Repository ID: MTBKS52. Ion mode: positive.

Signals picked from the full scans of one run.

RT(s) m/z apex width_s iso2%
231 460.095 6.4e0 5 -
232 102.093 1.3e1 7 -
232 110.017 1.2e1 4 -
232 112.953 1.0e1 3 -
232 318.037 1.9e1 2 -
233 629.121 1.7e1 6 -
233 319.031 7.1e0 5 -
233 597.137 2.7e1 5 -
233 1183.213 1.5e1 4 -
233 310.048 8.1e0 4 -
234 637.109 1.6e1 5 -
234 184.989 6.1e0 5 -
234 593.128 1.8e1 3 -
234 328.028 1.6e1 3 -
234 851.154 1.6e1 2 -
235 115.970 9.7e0 5 -
235 112.016 9.1e0 3 -
235 385.119 1.4e1 4 -
236 334.033 1.0e1 3 -
236 609.147 3.8e1 3 -
236 1275.238 3.7e1 2 -
236 612.979 2.1e1 3 -
237 263.138 7.1e0 8 -
238 159.973 8.0e0 6 -
238 115.966 1.7e1 5 -
239 728.207 2.1e1 4 -
240 158.003 3.2e1 17 -
240 100.507 1.0e1 6 -
241 111.981 1.8e1 4 -
241 117.936 8.1e0 3 -
242 186.959 3.4e1 31 -
242 610.257 2.4e1 5 -
242 112.959 1.3e1 5 -
242 355.050 7.1e0 4 -
243 130.968 4.1e1 8 -
243 102.090 1.1e1 10 -
243 169.976 8.1e0 4 -
244 1747.359 5.5e1 4 -
244 445.110 3.6e1 3 -
244 330.549 2.9e1 5 -
244 589.123 2.6e1 3 -
244 620.072 2.5e1 3 -
244 1180.202 1.1e1 5 -
244 572.336 6.1e0 4 -
245 1717.365 8.1e0 3 -
245 532.071 7.1e0 5 -
245 259.203 2.4e1 3 -
245 621.083 8.1e0 4 -
246 957.137 4.3e1 2 -
246 478.555 1.8e1 3 -
247 102.094 7.1e0 3 -
247 439.001 1.4e1 4 -
248 111.986 1.6e1 3 -
248 115.965 1.0e1 5 -
248 640.290 9.1e0 3 -
248 112.972 8.1e0 5 -
249 112.013 1.2e1 6 -
249 117.940 8.1e0 3 -
249 102.088 1.3e1 5 -
249 145.932 1.1e1 8 -
249 156.966 7.1e0 5 -
249 141.005 7.0e0 4 -
250 619.072 2.9e1 5 -
250 581.141 2.1e1 4 -
250 303.145 1.5e1 3 -
250 1182.216 3.0e1 2 -
250 827.095 1.2e1 3 -
251 592.112 3.6e1 3 -
251 330.555 2.7e1 3 -
251 1151.302 1.4e1 4 -
252 612.180 1.3e1 5 -
252 181.049 4.3e1 4 -
253 102.093 1.4e1 4 -
254 113.966 4.9e1 12 -
255 143.042 7.1e0 8 -
255 592.265 5.1e0 5 -
255 610.260 2.3e1 3 -
256 237.194 4.4e1 4 -
256 369.131 7.1e0 4 -
257 130.009 1.7e1 2 -
257 171.989 8.8e0 5 -
258 1243.251 4.4e1 2 -
258 650.087 2.6e1 3 -
258 618.157 1.7e1 3 -
259 128.951 4.3e1 24 -
259 158.003 3.2e1 15 -
260 611.156 2.9e1 9 -
260 279.169 2.4e1 3 -
260 114.974 1.2e1 4 -
260 110.017 1.0e1 3 -
260 102.014 1.6e1 13 -
261 156.967 1.0e1 7 -
261 126.951 6.1e0 4 -
261 111.987 2.5e1 3 -
262 145.931 1.1e1 10 -
263 115.967 1.3e1 14 -
263 102.087 1.1e1 11 -
263 100.512 8.1e0 5 -
264 197.081 2.3e1 3 -
264 105.034 2.2e1 2 -
264 536.220 2.1e1 3 -
264 811.121 1.4e1 3 -
264 149.956 6.1e0 4 -
264 179.073 5.5e1 3 -
265 158.007 2.9e1 3 -
266 819.189 5.1e1 4 -
266 665.079 1.8e1 3 -
266 464.121 1.4e1 3 -
266 788.724 6.1e0 3 -
266 820.212 1.9e1 4 -
266 577.144 1.3e1 3 -
267 130.009 1.9e1 3 -
267 111.022 3.4e1 5 -
267 518.215 1.3e1 3 -
267 112.018 1.3e1 3 -
268 111.981 1.8e1 9 -
268 193.084 6.1e0 4 -
268 248.966 6.1e0 6 -
269 110.017 1.4e1 6 -
269 112.013 1.3e1 4 -
269 737.090 2.4e1 4 -
270 483.235 4.3e1 4 -
270 169.977 1.2e1 3 -
270 130.006 1.1e1 3 -
271 100.507 1.0e1 12 -
271 801.221 2.3e1 3 -
272 682.134 3.8e1 2 -
272 716.129 2.5e1 2 -
273 115.960 1.3e1 5 -
273 177.053 7.1e0 4 -
274 434.123 3.6e1 3 -
274 158.003 3.0e1 17 -
274 159.963 1.1e1 3 -
274 598.188 1.0e1 4 -
274 110.019 1.0e1 4 -
274 112.965 8.8e0 3 -
274 241.888 8.1e0 4 -
274 114.973 1.3e1 5 -
275 496.222 1.5e1 3 -
275 171.993 1.2e1 4 -
275 480.211 1.1e1 4 -
275 169.975 8.1e0 4 -
275 143.114 6.1e0 6 -
275 130.968 5.3e1 18 -
276 755.181 2.5e1 3 -
277 163.134 3.3e1 3 -
277 112.015 1.8e1 4 -
277 579.177 1.2e1 4 -
278 370.245 4.3e1 4 -
278 611.159 2.5e1 4 -
278 613.134 7.1e0 4 -
279 331.078 3.2e1 3 -
279 609.188 1.6e1 4 -
279 154.997 1.5e1 5 -
280 577.162 2.8e1 7 -
280 323.129 2.4e1 3 -
280 702.143 2.0e1 4 -
280 701.153 4.5e1 3 -
280 311.128 3.0e1 3 -
281 186.957 3.1e1 4 -
281 594.165 3.0e1 4 -
281 102.013 1.5e1 5 -
281 789.207 1.1e1 4 -
281 407.174 9.1e0 4 -
281 201.006 6.1e0 8 -
282 112.016 1.7e1 6 -
283 117.939 1.0e1 4 -
284 464.125 5.1e1 4 -
284 110.020 1.5e1 8 -
284 469.177 1.3e1 3 -
285 287.053 3.1e1 3 -
285 143.037 1.0e1 4 -
285 102.094 8.9e0 3 -
285 655.179 3.6e1 3 -
286 117.929 8.2e0 3 -
287 112.516 6.1e0 9 -
287 137.988 6.5e0 7 -
288 521.092 1.2e1 3 -
288 115.968 1.3e1 3 -
288 156.970 9.1e0 4 -
290 577.148 3.7e1 5 -
290 449.091 1.5e1 3 -
290 112.017 1.8e1 11 -
291 823.206 3.3e1 4 -
291 679.073 2.5e1 3 -
292 128.955 4.1e1 4 -
292 855.134 5.5e1 5 -
292 177.056 5.2e1 4 -
292 110.016 1.9e1 6 -
292 833.209 1.3e1 4 -
292 810.125 7.1e0 4 -
293 494.137 3.5e1 3 -
293 813.187 1.9e1 4 -
293 624.279 1.9e1 6 -
294 158.002 3.3e1 3 -
295 186.955 2.7e1 5 -
295 656.188 4.6e1 4 -
296 111.524 7.1e0 3 -
296 110.019 1.6e1 30 -
297 112.012 1.9e1 4 -
297 175.145 1.6e1 3 -
297 577.159 4.3e1 7 -
297 596.296 1.1e1 5 -
297 100.510 1.1e1 8 -
298 128.954 4.8e1 14 -
298 141.961 4.7e1 11 -
298 159.967 1.0e1 8 -
298 314.291 7.1e0 3 -
298 143.961 6.9e0 6 -
299 182.188 5.5e1 3 -
299 355.123 3.0e1 4 -
299 845.179 1.7e1 3 -
299 130.011 1.5e1 19 -
299 273.173 6.1e0 4 -
299 154.996 1.6e1 3 -
299 275.888 6.1e0 5 -
300 171.995 1.1e1 8 -
300 112.953 9.2e0 6 -
300 100.506 6.9e0 4 -
301 700.178 3.2e1 4 -
301 158.000 2.7e1 6 -
301 158.005 2.8e1 13 -
302 546.120 2.0e1 4 -
302 156.964 8.4e0 4 -
302 117.935 7.2e0 5 -
302 189.092 4.3e1 3 -
302 493.135 1.9e1 3 -
302 114.974 1.0e1 6 -
303 237.113 1.7e1 3 -
303 115.970 1.7e1 6 -
303 111.518 6.1e0 5 -
305 831.198 2.2e1 3 -
305 596.287 1.1e1 6 -
305 128.951 4.4e1 4 -
306 130.970 4.9e1 4 -
307 141.959 4.6e1 20 18
307 169.978 1.5e1 6 -
307 130.009 1.8e1 9 -
308 191.144 3.3e1 3 -
308 158.004 3.0e1 20 -
308 102.015 1.5e1 7 -
309 552.253 5.5e1 4 -
309 569.185 4.6e1 3 -
309 802.232 4.0e1 4 -
310 159.970 9.1e0 7 -
311 111.521 6.1e0 4 -
311 100.507 1.0e1 3 -
312 171.987 9.1e0 9 -
312 799.180 3.1e1 4 -
313 112.017 1.7e1 16 -
314 171.987 9.1e0 9 -
314 156.966 1.2e1 4 -
315 141.962 4.2e1 7 -
315 112.965 8.7e0 4 -
315 509.144 8.3e0 8 -
315 117.933 7.1e0 7 -
316 123.046 9.6e0 3 -
316 891.172 5.4e1 4 -
316 102.091 1.4e1 5 -
316 875.180 1.2e1 5 -
318 111.518 7.1e0 3 -
318 589.077 2.2e1 3 -
318 547.057 9.2e0 4 -
319 525.129 3.4e1 4 -
319 1530.284 2.7e1 3 -
319 111.985 1.9e1 5 -
319 631.088 1.0e1 4 -
320 955.254 5.2e1 3 -
320 100.508 1.3e1 4 -
320 735.234 8.4e0 4 -
321 515.128 8.1e0 5 -
321 201.019 8.1e0 4 -
321 139.982 9.1e0 4 -
323 169.979 1.6e1 5 -
323 860.177 8.1e0 3 -
324 159.967 1.2e1 6 -
324 185.110 9.1e0 3 -
324 836.257 1.3e1 2 -
325 156.973 1.4e1 3 -
325 126.960 6.1e0 8 -
326 141.964 4.0e1 3 -
326 520.226 1.6e1 7 -
326 115.962 1.6e1 11 -
327 110.020 2.6e1 4 -
327 241.887 9.8e0 4 -
328 182.975 1.5e1 4 -
329 102.017 1.4e1 5 -
329 169.977 1.2e1 2 -
329 111.517 6.1e0 4 -
330 114.969 1.0e1 3 -
330 139.021 8.6e0 5 -
331 130.010 1.8e1 8 -
332 771.203 5.2e1 3 -
332 754.261 2.1e1 4 -
333 158.003 3.5e1 22 -
333 111.522 1.1e1 3 -
333 145.930 1.1e1 3 -
334 186.957 4.3e1 13 -
335 113.015 6.1e0 13 -
336 117.955 8.1e0 6 -
337 111.983 1.6e1 3 -
338 126.950 8.1e0 5 -
338 117.934 5.3e0 6 -
339 258.889 7.1e0 5 -
339 112.019 2.1e1 5 -
339 114.969 1.4e1 3 -
339 143.038 1.0e1 6 -
341 111.019 5.3e1 69 -
341 802.212 4.3e1 3 -
341 115.967 1.5e1 7 -
342 141.001 5.1e0 3 -
342 154.991 2.0e1 3 -
343 112.014 2.7e1 22 -
343 110.017 2.1e1 6 -
343 100.507 1.2e1 7 -
343 641.172 6.1e0 5 -
343 671.172 8.1e0 3 -
344 111.989 1.5e1 3 -
345 102.017 1.7e1 3 -
346 771.217 4.3e1 4 -
346 112.974 9.1e0 5 -
347 845.192 1.0e1 3 -
347 130.009 1.8e1 13 -
348 115.967 1.4e1 3 -
348 102.090 1.2e1 6 -
349 110.019 1.9e1 6 -
349 143.963 7.1e0 3 -
351 186.955 3.4e1 9 -
351 171.996 1.4e1 6 -
351 219.102 1.8e1 2 -
351 102.511 5.1e0 6 -
352 100.507 1.2e1 8 -
354 171.146 8.8e0 5 -
354 117.932 8.1e0 6 -
355 149.959 7.9e0 3 -
355 158.007 2.8e1 6 -
355 159.968 1.1e1 6 -
356 237.959 2.4e1 3 -
356 186.961 3.5e1 3 -
356 114.970 1.7e1 3 -
356 112.961 1.6e1 5 -
356 143.962 1.4e1 3 -
357 111.983 2.3e1 8 -
357 139.037 1.6e1 3 -
357 1463.502 2.9e1 3 -
357 130.006 1.6e1 7 -
358 1482.088 6.1e0 2 -
358 128.954 5.3e1 4 -
358 116.979 7.8e0 8 -
358 1486.114 6.1e0 5 -
359 141.963 4.4e1 5 -
359 1464.963 1.6e1 5 -
359 741.210 2.2e1 4 -
359 1048.049 8.3e0 5 -
359 131.971 8.1e0 6 -
360 186.957 3.8e1 6 -
360 154.998 2.0e1 5 -
360 139.026 6.7e0 4 -
361 1463.426 1.0e1 3 -
361 258.893 6.1e0 4 -
362 184.985 1.4e1 4 -
362 156.968 1.0e1 6 -
362 142.966 6.1e0 4 -
363 112.016 2.8e1 9 -
363 700.183 2.4e1 3 -
364 128.954 5.2e1 12 -
364 156.964 1.1e1 3 -
364 111.522 8.7e0 7 -
364 1429.422 6.1e0 3 -
364 140.956 6.1e0 5 -
365 130.005 1.6e1 5 -
365 775.198 2.1e1 4 -
365 154.993 2.1e1 8 -
366 141.960 4.8e1 18 -
366 110.020 2.1e1 4 -
366 111.989 2.0e1 5 -
366 102.018 1.5e1 3 -
367 671.193 2.5e1 4 -
367 159.968 1.4e1 5 -
367 241.889 1.1e1 5 -
368 689.203 5.5e1 5 -
369 130.013 2.2e1 5 -
369 208.940 6.1e0 4 -
369 184.973 6.1e0 3 -
370 158.005 3.7e1 23 -
370 110.022 1.9e1 5 -
370 115.965 1.7e1 14 -
370 112.018 2.3e1 5 -
370 143.036 9.1e0 4 -
370 111.518 8.1e0 4 -
371 186.956 3.8e1 4 -
371 182.973 1.5e1 3 -
372 110.018 2.2e1 9 -
372 115.969 1.6e1 4 -
374 128.953 4.6e1 3 -
376 117.959 9.9e0 5 -
376 186.958 4.0e1 4 -
377 316.163 1.3e1 4 -
377 690.197 1.0e1 6 -
377 111.982 2.1e1 6 -
